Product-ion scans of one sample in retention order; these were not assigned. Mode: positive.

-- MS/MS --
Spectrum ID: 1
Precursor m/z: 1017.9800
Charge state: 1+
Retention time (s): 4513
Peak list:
390.048: 192; 426.023: 118; 428.147: 285;
453.100: 172; 532.586: 135; 578.587: 140;
603.675: 318; 604.469: 113; 605.876: 125;
606.656: 205; 631.688: 339; 632.588: 149;
638.475: 131; 651.669: 167; 687.397: 163;
689.727: 109; 691.068: 112; 715.972: 297;
717.022: 544; 717.848: 187; 718.738: 718;
719.760: 190; 720.980: 177; 829.939: 127;
846.386: 149; 905.871: 121; 919.741: 169;
930.544: 113; 957.866: 418; 982.865: 184;
988.171: 132; 990.158: 144; 999.948: 815;
1000.991: 551; 1001.781: 161; 1017.982: 999

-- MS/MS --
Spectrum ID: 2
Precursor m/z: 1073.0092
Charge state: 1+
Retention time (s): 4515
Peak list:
331.025: 197; 386.288: 97; 388.119: 159;
389.060: 225; 390.108: 912; 391.155: 106;
403.370: 119; 412.836: 85; 423.959: 113;
425.805: 999; 454.510: 123; 577.167: 111;
631.731: 197; 656.770: 116; 659.721: 151;
689.826: 366; 717.967: 187; 766.325: 180;
773.895: 148; 817.447: 159; 848.696: 105;
876.610: 109; 897.362: 84; 952.359: 100;
971.678: 402; 1011.062: 200; 1012.996: 149;
1023.014: 152; 1033.256: 107; 1035.244: 559;
1046.224: 128; 1054.905: 244; 1055.910: 829;
1056.959: 345; 1058.952: 206; 1064.232: 488

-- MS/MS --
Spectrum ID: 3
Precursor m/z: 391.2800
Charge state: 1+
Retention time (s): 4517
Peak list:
113.036: 222; 148.974: 877; 166.953: 197;
261.080: 236; 279.106: 999; 373.355: 68

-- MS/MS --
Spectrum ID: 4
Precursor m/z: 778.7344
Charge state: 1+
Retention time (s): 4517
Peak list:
92.997: 37; 172.934: 46; 184.071: 999;
185.074: 261; 186.075: 108; 189.985: 35;
281.001: 38; 380.378: 41; 385.983: 34;
411.051: 36; 429.132: 32; 438.180: 34;
460.683: 32; 460.701: 31; 481.531: 38;
654.618: 49; 695.081: 35

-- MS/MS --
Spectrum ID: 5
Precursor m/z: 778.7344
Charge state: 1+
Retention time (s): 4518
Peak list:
183.986: 772; 280.269: 167; 331.266: 248;
381.294: 217; 392.239: 488; 393.469: 467;
394.198: 162; 429.476: 227; 469.394: 154;
479.418: 146; 485.594: 214; 526.415: 215;
537.342: 138; 540.518: 208; 551.518: 211;
568.412: 230; 570.262: 161; 577.830: 248;
593.658: 204; 595.676: 310; 636.877: 189;
652.922: 134; 656.013: 133; 691.275: 262;
718.532: 444; 720.810: 442; 722.852: 128;
742.658: 265; 746.771: 219; 748.790: 293;
753.630: 136; 760.603: 999; 761.611: 335;
762.626: 330; 764.784: 462; 771.198: 129

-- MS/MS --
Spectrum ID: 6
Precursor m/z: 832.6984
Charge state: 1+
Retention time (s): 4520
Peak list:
184.005: 999; 185.024: 190; 185.999: 51;
355.196: 75; 636.787: 42; 691.831: 52;
733.173: 35; 814.660: 33; 815.666: 45

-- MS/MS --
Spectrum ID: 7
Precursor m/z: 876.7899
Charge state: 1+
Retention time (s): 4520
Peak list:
95.084: 138; 97.100: 82; 109.100: 104;
111.116: 38; 121.100: 69; 123.115: 58;
135.115: 81; 146.980: 35; 149.131: 32;
184.071: 383; 239.233: 54; 247.239: 55;
265.249: 160; 575.494: 39; 577.511: 999;
579.521: 39; 603.526: 480; 605.542: 34

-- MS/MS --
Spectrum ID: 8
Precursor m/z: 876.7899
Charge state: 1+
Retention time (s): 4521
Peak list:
549.598: 43; 575.619: 44; 577.556: 999;
603.572: 330; 631.689: 40; 817.710: 202;
858.834: 38; 859.818: 177

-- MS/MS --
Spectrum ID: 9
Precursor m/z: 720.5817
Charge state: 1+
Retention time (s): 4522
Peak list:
183.996: 999; 184.983: 40; 594.377: 33;
684.476: 33; 702.672: 52; 703.529: 55

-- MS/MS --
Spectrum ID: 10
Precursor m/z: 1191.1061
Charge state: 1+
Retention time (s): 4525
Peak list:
323.941: 271; 396.009: 339; 495.930: 204;
505.919: 159; 537.016: 134; 541.060: 232;
589.091: 246; 597.214: 140; 696.549: 272;
699.006: 183; 709.211: 201; 710.280: 216;
736.852: 270; 779.883: 320; 802.637: 277;
805.301: 383; 889.944: 879; 918.059: 999;
927.862: 156; 986.665: 128; 1020.817: 390;
1046.702: 142; 1056.147: 508; 1062.288: 135;
1115.501: 288; 1130.989: 273; 1132.721: 504;
1137.234: 366; 1148.478: 346; 1149.490: 537;
1161.336: 172; 1163.121: 148; 1163.742: 278;
1172.875: 549; 1173.841: 496; 1186.089: 137

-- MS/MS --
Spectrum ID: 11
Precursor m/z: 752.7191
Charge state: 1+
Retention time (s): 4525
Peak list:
361.342: 266; 364.383: 380; 366.417: 55;
389.445: 195; 390.284: 111; 392.326: 999;
555.644: 38; 587.015: 33; 604.467: 46;
611.665: 161; 618.763: 53; 620.484: 66;
656.405: 30; 662.518: 42; 676.930: 30;
692.023: 78; 692.730: 86; 693.795: 142;
694.731: 50; 709.587: 207; 716.869: 37;
719.101: 30; 734.582: 426; 735.553: 861

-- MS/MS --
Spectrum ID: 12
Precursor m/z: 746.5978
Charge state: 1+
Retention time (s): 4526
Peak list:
184.012: 999; 547.377: 71; 605.578: 166;
728.840: 49; 729.604: 42

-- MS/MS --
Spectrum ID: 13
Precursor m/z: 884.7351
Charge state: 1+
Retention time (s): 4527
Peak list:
183.978: 999; 184.911: 34; 824.691: 37;
866.683: 147; 867.738: 86; 875.711: 50

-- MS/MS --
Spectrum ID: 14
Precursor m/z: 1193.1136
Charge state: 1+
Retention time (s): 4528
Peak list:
574.885: 104; 578.611: 92; 600.596: 52;
687.808: 54; 734.862: 58; 744.543: 95;
862.823: 53; 868.508: 66; 879.005: 84;
889.955: 88; 891.103: 335; 891.946: 999;
893.635: 73; 904.941: 88; 908.722: 58;
918.887: 94; 920.113: 370; 938.838: 50;
947.614: 64; 998.561: 70; 1003.992: 52;
1004.980: 60; 1068.053: 101; 1096.137: 78;
1117.294: 81; 1133.221: 59; 1134.155: 63;
1134.889: 96; 1140.128: 179; 1144.232: 79;
1151.379: 230; 1157.538: 70; 1174.630: 96;
1175.383: 331; 1176.505: 225; 1184.325: 111

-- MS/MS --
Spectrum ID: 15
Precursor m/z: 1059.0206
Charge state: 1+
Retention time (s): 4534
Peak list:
280.891: 51; 330.855: 130; 372.053: 77;
419.156: 65; 421.173: 49; 444.869: 84;
452.970: 66; 489.667: 72; 532.524: 133;
539.045: 56; 575.334: 52; 594.411: 60;
647.478: 71; 697.489: 130; 699.951: 220;
716.469: 97; 794.695: 208; 800.063: 77;
802.642: 159; 810.171: 60; 826.458: 118;
848.460: 55; 852.669: 125; 878.500: 172;
921.469: 54; 942.971: 143; 946.915: 92;
970.110: 71; 1003.477: 177; 1007.718: 94;
1014.073: 99; 1023.570: 246; 1033.094: 53;
1041.417: 999; 1042.258: 133; 1042.984: 145

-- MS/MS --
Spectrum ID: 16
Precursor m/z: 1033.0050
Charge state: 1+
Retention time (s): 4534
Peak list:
92.886: 40; 128.858: 52; 150.149: 54;
163.053: 50; 164.976: 45; 184.071: 999;
202.908: 55; 203.791: 51; 209.936: 54;
215.080: 47; 266.984: 59; 300.749: 48;
350.723: 54; 355.143: 48; 390.029: 65;
466.026: 49; 484.286: 52; 528.654: 60;
647.890: 48; 824.624: 58; 961.575: 58;
983.288: 54

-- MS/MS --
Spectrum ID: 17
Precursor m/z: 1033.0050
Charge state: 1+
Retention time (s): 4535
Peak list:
550.036: 50; 576.649: 54; 591.982: 84;
592.708: 70; 601.523: 53; 620.862: 110;
637.859: 135; 646.675: 79; 647.739: 64;
649.627: 72; 676.796: 85; 677.859: 63;
704.927: 166; 720.993: 50; 733.089: 138;
733.885: 126; 744.823: 83; 748.334: 53;
758.758: 65; 759.961: 279; 772.914: 52;
843.642: 53; 861.608: 88; 863.724: 51;
903.796: 66; 921.834: 56; 972.546: 157;
974.865: 88; 990.633: 166; 999.891: 174;
1002.138: 59; 1004.234: 62; 1014.372: 113;
1015.875: 999; 1016.484: 79; 1017.980: 60

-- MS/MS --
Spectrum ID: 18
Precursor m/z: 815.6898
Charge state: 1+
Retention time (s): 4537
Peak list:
184.115: 999; 345.005: 32; 545.635: 61;
559.670: 57; 619.472: 40; 625.291: 35;
674.423: 48; 732.074: 54; 744.954: 67;
753.657: 61; 755.652: 45; 757.630: 100;
761.703: 43; 772.633: 35; 773.678: 43;
779.880: 53; 780.946: 68; 782.300: 34;
787.494: 36; 790.906: 117; 797.148: 40;
797.826: 520; 798.682: 179; 806.489: 59

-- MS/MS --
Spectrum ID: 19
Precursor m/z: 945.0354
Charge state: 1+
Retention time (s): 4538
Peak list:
239.261: 74; 379.354: 133; 481.504: 77;
507.779: 125; 596.031: 78; 606.102: 121;
606.801: 69; 619.716: 127; 628.429: 82;
631.699: 102; 645.830: 170; 647.972: 103;
657.775: 69; 660.433: 152; 673.636: 71;
687.726: 156; 692.807: 102; 701.016: 110;
749.790: 97; 761.657: 73; 784.779: 118;
796.640: 95; 842.927: 125; 844.230: 83;
868.285: 75; 879.631: 80; 885.842: 223;
886.855: 177; 901.776: 182; 907.179: 81;
908.109: 81; 909.104: 160; 909.959: 81;
914.611: 96; 926.953: 876; 928.036: 999

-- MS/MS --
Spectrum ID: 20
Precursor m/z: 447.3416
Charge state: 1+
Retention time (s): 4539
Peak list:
141.081: 570; 148.951: 76; 288.360: 69;
289.147: 999; 307.136: 309; 387.061: 47;
389.279: 35; 429.292: 147; 430.333: 48

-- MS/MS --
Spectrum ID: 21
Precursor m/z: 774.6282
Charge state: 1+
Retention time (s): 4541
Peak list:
184.045: 999; 731.642: 83; 756.804: 47

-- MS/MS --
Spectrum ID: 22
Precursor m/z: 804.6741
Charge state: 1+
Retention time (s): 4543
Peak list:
183.993: 999; 185.033: 52; 591.630: 71;
692.802: 33; 744.836: 38; 786.833: 52;
787.779: 60

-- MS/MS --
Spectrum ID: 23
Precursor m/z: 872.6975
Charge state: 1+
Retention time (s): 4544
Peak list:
184.069: 999; 410.316: 40; 464.449: 43;
575.577: 39; 590.711: 54; 601.655: 50;
676.853: 34; 814.709: 41; 837.184: 50;
838.043: 47; 839.156: 40; 854.000: 82;
854.812: 192; 855.617: 212

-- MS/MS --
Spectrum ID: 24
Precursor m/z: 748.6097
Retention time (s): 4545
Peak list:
183.980: 999; 185.059: 86; 364.319: 126;
385.281: 74; 563.660: 43; 607.758: 55;
730.684: 115; 731.733: 38

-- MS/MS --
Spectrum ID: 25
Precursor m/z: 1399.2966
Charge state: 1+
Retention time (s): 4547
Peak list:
308.167: 98; 341.343: 108; 347.309: 167;
380.385: 111; 394.010: 121; 463.867: 130;
475.939: 186; 502.450: 84; 548.677: 86;
620.624: 92; 672.362: 85; 735.788: 182;
821.016: 89; 886.901: 110; 890.346: 84;
918.234: 85; 959.997: 104; 961.064: 98;
967.070: 143; 1007.180: 102; 1008.925: 94;
1023.738: 108; 1024.401: 88; 1030.445: 87;
1090.383: 101; 1107.777: 84; 1123.216: 97;
1259.256: 85; 1287.009: 110; 1311.818: 129;
1344.385: 110; 1347.557: 110; 1360.466: 110;
1381.517: 156; 1383.459: 999; 1384.689: 127

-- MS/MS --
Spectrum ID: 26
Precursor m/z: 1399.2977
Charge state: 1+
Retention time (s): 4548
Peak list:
356.081: 74; 517.325: 77; 529.417: 105;
545.824: 137; 551.810: 115; 557.589: 110;
591.687: 175; 623.691: 123; 625.595: 99;
673.598: 82; 837.801: 92; 849.891: 65;
853.912: 77; 1100.200: 80; 1120.121: 97;
1176.715: 93; 1203.566: 92; 1226.206: 66;
1248.319: 70; 1270.801: 68; 1297.009: 135;
1298.789: 63; 1319.161: 74; 1322.286: 95;
1324.224: 81; 1335.190: 62; 1339.431: 316;
1340.175: 62; 1352.739: 57; 1354.542: 101;
1355.481: 143; 1370.136: 59; 1380.646: 574;
1382.468: 999; 1384.484: 62; 1391.059: 147

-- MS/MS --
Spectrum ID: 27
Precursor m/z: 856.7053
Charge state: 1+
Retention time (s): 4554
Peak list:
184.044: 999

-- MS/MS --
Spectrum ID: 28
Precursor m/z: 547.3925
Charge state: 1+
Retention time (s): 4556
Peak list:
305.090: 999; 323.110: 252; 417.257: 73;
435.259: 579; 487.291: 59; 489.270: 31;
511.777: 32; 529.410: 200; 530.372: 432;
538.548: 56

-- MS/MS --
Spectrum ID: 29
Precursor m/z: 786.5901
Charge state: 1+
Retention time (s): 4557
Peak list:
184.042: 999; 768.645: 85; 769.681: 37

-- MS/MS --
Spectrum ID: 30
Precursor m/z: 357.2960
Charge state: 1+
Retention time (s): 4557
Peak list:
95.084: 62; 97.075: 32; 100.052: 39;
102.026: 34; 107.084: 69; 109.100: 58;
115.038: 999; 119.083: 43; 123.115: 57;
132.031: 39; 133.087: 36; 135.115: 48;
199.149: 36; 225.194: 41; 269.138: 34;
272.911: 72; 286.892: 55; 287.003: 204;
290.921: 53; 296.292: 47; 297.093: 46;
308.690: 40; 314.923: 80; 315.007: 46;
315.166: 57; 332.931: 65; 339.228: 53;
350.934: 40

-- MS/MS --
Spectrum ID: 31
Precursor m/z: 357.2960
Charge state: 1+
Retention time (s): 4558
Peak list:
113.052: 110; 115.037: 397; 133.094: 193;
223.129: 47; 226.199: 33; 227.223: 153;
243.247: 41; 245.243: 999; 259.212: 45;
269.196: 35; 272.301: 32; 283.266: 80;
296.215: 49; 297.224: 114; 299.289: 55;
301.247: 43; 311.312: 136; 315.342: 71;
321.264: 62; 325.344: 73; 339.275: 666;
340.186: 137

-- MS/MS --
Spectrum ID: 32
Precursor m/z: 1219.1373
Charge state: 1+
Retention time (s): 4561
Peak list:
372.199: 110; 484.888: 226; 558.864: 111;
590.799: 62; 598.622: 60; 602.552: 111;
760.792: 54; 766.350: 57; 772.734: 145;
782.636: 97; 799.709: 65; 880.680: 110;
893.649: 106; 894.725: 82; 918.081: 999;
945.876: 143; 983.066: 56; 1072.284: 52;
1075.520: 61; 1079.881: 109; 1082.778: 148;
1091.575: 151; 1120.431: 67; 1136.742: 80;
1158.794: 127; 1159.444: 231; 1160.249: 154;
1163.391: 63; 1171.108: 233; 1172.257: 63;
1175.215: 69; 1176.521: 226; 1177.231: 60;
1201.056: 227; 1201.673: 95; 1217.164: 143

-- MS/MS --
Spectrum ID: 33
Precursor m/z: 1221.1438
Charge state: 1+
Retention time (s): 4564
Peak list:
279.182: 184; 389.163: 88; 493.812: 227;
501.699: 241; 547.732: 73; 555.592: 66;
653.824: 208; 712.349: 107; 717.399: 79;
794.453: 241; 836.505: 72; 852.137: 66;
852.849: 92; 892.069: 103; 894.222: 89;
918.078: 214; 919.079: 999; 920.071: 875;
948.066: 76; 978.224: 135; 1043.981: 207;
1098.821: 75; 1161.301: 274; 1162.426: 83;
1165.324: 150; 1172.085: 88; 1175.360: 241;
1176.544: 128; 1177.157: 315; 1184.923: 86;
1185.640: 349; 1196.139: 654; 1203.422: 334;
1204.241: 474; 1207.243: 146; 1212.368: 63

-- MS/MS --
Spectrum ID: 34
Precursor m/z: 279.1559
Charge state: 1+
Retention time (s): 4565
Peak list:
93.069: 96; 95.085: 518; 107.084: 181;
109.064: 91; 109.100: 291; 111.116: 79;
119.084: 115; 121.100: 315; 123.079: 213;
123.091: 96; 123.115: 240; 125.094: 89;
133.099: 103; 135.079: 91; 135.116: 198;
137.095: 144; 137.131: 104; 139.074: 86;
145.099: 107; 149.021: 999; 149.094: 83;
149.130: 159; 151.109: 87; 151.146: 100;
159.115: 94; 161.130: 96; 201.044: 774;
205.118: 84; 205.972: 148; 207.972: 158;
218.906: 149; 219.054: 407; 222.976: 121;
260.195: 83; 261.159: 387; 261.210: 187

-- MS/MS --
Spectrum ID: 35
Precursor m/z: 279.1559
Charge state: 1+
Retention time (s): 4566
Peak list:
113.125: 74; 135.014: 32; 138.003: 65;
149.103: 239; 151.197: 76; 157.108: 62;
163.108: 32; 165.065: 58; 167.109: 250;
177.063: 94; 201.187: 60; 204.970: 999;
205.930: 88; 207.233: 64; 209.135: 90;
219.073: 134; 221.262: 62; 233.182: 204;
243.293: 140; 261.105: 813

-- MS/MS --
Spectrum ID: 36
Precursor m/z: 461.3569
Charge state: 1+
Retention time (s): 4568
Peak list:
149.058: 147; 153.924: 55; 155.198: 128;
206.249: 61; 219.047: 73; 259.998: 44;
263.741: 52; 265.180: 43; 289.197: 259;
290.197: 50; 301.858: 48; 303.163: 403;
307.260: 245; 320.246: 72; 321.232: 173;
323.214: 45; 326.931: 42; 375.423: 74;
377.220: 63; 385.204: 84; 387.358: 101;
398.022: 55; 401.264: 570; 403.078: 523;
404.121: 60; 405.335: 44; 416.432: 55;
417.300: 149; 419.180: 131; 420.461: 96;
425.393: 126; 426.676: 67; 443.327: 999;
444.222: 576; 445.197: 69; 452.394: 122

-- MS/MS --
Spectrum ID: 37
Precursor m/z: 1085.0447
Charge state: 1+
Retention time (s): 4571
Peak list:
307.224: 94; 331.053: 91; 389.932: 132;
419.753: 225; 426.124: 254; 448.027: 112;
527.529: 101; 557.300: 152; 576.776: 281;
590.512: 118; 617.524: 201; 646.642: 83;
675.360: 104; 710.602: 486; 717.607: 108;
738.528: 90; 832.615: 999; 858.330: 96;
883.078: 83; 886.878: 124; 896.690: 108;
901.771: 129; 902.966: 98; 942.423: 391;
965.208: 173; 973.298: 236; 1000.214: 100;
1010.578: 137; 1025.249: 208; 1034.623: 93;
1040.956: 81; 1042.473: 228; 1047.454: 238;
1066.919: 164; 1068.037: 291; 1068.849: 265

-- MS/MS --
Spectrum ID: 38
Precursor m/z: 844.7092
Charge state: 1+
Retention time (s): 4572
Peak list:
183.998: 999; 184.796: 38; 321.307: 33;
392.452: 44; 464.420: 40; 588.567: 39;
659.808: 59; 703.874: 30; 714.890: 31;
784.488: 32; 785.686: 130; 787.815: 34;
809.815: 44; 813.020: 70; 815.222: 38;
816.896: 44; 819.569: 31; 826.497: 177;
827.918: 73; 828.867: 37

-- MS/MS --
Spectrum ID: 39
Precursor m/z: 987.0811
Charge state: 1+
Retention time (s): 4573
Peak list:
390.081: 141; 424.106: 119; 449.975: 76;
464.434: 83; 537.530: 63; 573.679: 65;
574.716: 96; 575.569: 188; 576.632: 85;
577.485: 192; 601.521: 100; 603.589: 778;
623.631: 67; 631.585: 129; 632.726: 68;
653.487: 66; 659.628: 293; 687.652: 999;
689.910: 204; 691.493: 65; 713.713: 258;
715.748: 154; 814.684: 143; 820.323: 70;
859.964: 74; 885.794: 100; 892.073: 80;
899.047: 73; 906.504: 67; 923.906: 90;
925.452: 194; 927.975: 250; 952.277: 100;
956.132: 84; 968.948: 600; 970.051: 992

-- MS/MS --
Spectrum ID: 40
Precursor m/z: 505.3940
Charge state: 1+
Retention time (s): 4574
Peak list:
237.177: 30; 283.162: 30; 303.300: 32;
351.276: 34; 378.366: 41; 392.444: 33;
398.964: 45; 405.473: 62; 411.345: 41;
415.108: 32; 429.190: 55; 445.208: 237;
446.346: 93; 447.429: 136; 448.512: 32;
463.395: 53; 469.374: 165; 470.263: 66;
471.503: 32; 477.710: 34; 482.269: 31;
483.837: 30; 487.419: 999; 488.371: 430;
489.214: 76; 496.242: 91; 496.922: 206;
497.767: 53

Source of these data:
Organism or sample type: Homo sapiens
MS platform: LTQ Orbitrap Velos
Strain: Calu-3
Time: 24 h
Treatment: mock infection
Material: cultured lung cells, lipid extract
Method: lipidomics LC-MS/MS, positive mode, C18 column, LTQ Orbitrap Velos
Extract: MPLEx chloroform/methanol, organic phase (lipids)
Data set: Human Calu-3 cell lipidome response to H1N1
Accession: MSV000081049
